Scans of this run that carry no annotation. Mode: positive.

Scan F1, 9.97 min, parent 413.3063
mass/charge,rel_int
395.309,100
270.205,95
187.126,93
271.206,57
285.230,52
188.124,51
300.183,44
315.201,34
200.124,31
316.217,29
297.195,28
253.197,27
152.029,26
273.222,25
396.317,25
95.086,22
151.077,22
150.094,21
133.098,21
286.232,19
209.072,18
121.058,18
213.138,18
254.177,17
199.127,17
163.076,16
223.095,16
132.090,16
308.310,15
110.060,14

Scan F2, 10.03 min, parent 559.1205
mass/charge,rel_int
357.069,100
227.038,71
301.061,62
225.045,52
223.063,50
287.008,42
358.066,39
285.008,34
286.010,30
299.065,29
300.061,29
226.042,28
224.066,27
228.047,23
208.035,21
268.993,21
207.036,20
355.082,19
282.048,19
373.098,18
239.127,18
337.183,17
557.429,16
348.055,15
284.974,15
243.086,15
107.082,14
91.052,13
162.905,12
321.971,12
225.135,12
557.374,12
371.093,12
328.025,12

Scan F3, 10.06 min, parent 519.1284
mass/charge,rel_int
299.061,100
167.052,31
344.975,28
300.060,22
281.050,18
326.965,13
301.057,12
149.044,11
225.042,10
346.971,9
517.387,7
322.041,7
415.032,7
359.027,7
147.064,6
283.027,6
239.096,6
345.978,6
417.021,5
342.998,5
517.327,5
203.150,4
107.046,4
321.107,4
247.166,4
516.384,4
171.116,4
175.107,4
175.011,4
221.088,4

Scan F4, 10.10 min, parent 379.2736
mass/charge,rel_int
353.241,100
193.078,78
297.273,62
130.998,53
173.008,48
157.011,46
279.263,44
335.224,43
163.079,41
371.224,39
245.049,38
109.105,38
118.923,38
153.016,37
183.034,36

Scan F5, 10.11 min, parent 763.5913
mass/charge,rel_int
379.281,100
407.312,49
380.284,23
408.316,12
250.176,5
184.072,4
381.286,4

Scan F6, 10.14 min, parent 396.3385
mass/charge,rel_int
132.101,100
86.095,75
121.100,14
135.114,9
109.099,8
133.104,8
95.079,7
122.102,7
123.110,6
107.084,5
149.130,5
207.101,4
265.246,4
213.040,4

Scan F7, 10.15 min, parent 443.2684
mass/charge,rel_int
383.251,100
165.088,93
191.106,86
136.036,81
152.032,51
177.127,43
108.045,38
154.048,35
205.122,35
384.256,35
147.119,34
250.106,33
353.236,29
81.030,28
159.117,28
189.124,28
95.047,27
121.097,26
189.047,25
109.101,25
232.101,22
306.172,22
159.083,21
298.252,21
91.051,21
81.070,21
147.085,20
237.096,20
263.163,20
288.156,20
354.234,20
98.980,20
166.126,20
203.108,20
318.174,20

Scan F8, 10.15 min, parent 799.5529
mass/charge,rel_int
443.278,100
447.307,46
379.283,32
444.283,32
418.326,17
407.310,10
383.259,7
419.324,7
184.071,7
403.282,6

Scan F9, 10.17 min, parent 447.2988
mass/charge,rel_int
149.095,100
152.035,14
150.097,13
387.285,12
136.036,11
444.273,10
95.080,9
165.089,9
135.115,8
137.094,8
166.095,7
205.203,7
305.283,7
154.045,7
218.073,6
121.098,6
388.287,5
189.166,4
445.281,4
348.214,4
107.083,4

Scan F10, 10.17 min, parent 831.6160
mass/charge,rel_int
447.307,100
448.312,27
407.312,21
449.313,5
408.316,5
443.276,4

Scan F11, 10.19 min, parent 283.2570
mass/charge,rel_int
107.085,100
121.099,70
135.116,61
95.084,43
97.101,41
109.099,38
97.064,37
163.146,35
93.069,32
149.131,25
247.236,19
191.177,17
177.162,17
91.052,17
150.138,16
111.079,16
153.127,16
136.119,16
110.105,14
81.067,14
181.156,13
94.072,13
139.108,12
99.080,10
105.068,10
195.172,9
265.251,8
205.200,8
83.086,8
111.115,7
125.098,7
79.054,6
112.082,6
123.115,6
154.135,6
145.095,5

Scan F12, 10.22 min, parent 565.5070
mass/charge,rel_int
265.252,100
247.241,64
135.115,33
149.131,27
121.099,23
266.255,21
163.147,18
177.162,16
139.110,16
109.100,16
153.126,14
191.178,14
95.084,14
248.244,12
181.157,12
529.497,12
195.173,11
167.142,11
111.115,10
107.084,9
97.100,9
123.115,8
165.162,7
209.189,7
205.195,7
125.094,7
151.145,6
283.264,5
530.503,5
137.131,5
111.078,5
136.118,5
93.068,4
125.130,4

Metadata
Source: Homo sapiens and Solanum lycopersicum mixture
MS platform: maXis
Preparation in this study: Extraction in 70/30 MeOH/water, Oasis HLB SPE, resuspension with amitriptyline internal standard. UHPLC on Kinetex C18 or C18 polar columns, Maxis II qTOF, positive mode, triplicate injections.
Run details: extract: 70/30 methanol/water, SPE Oasis HLB; material: mixture of human serum (NIST SRM 1950), human fecal extracts and tomato seedling extract; serum percent: 25
Data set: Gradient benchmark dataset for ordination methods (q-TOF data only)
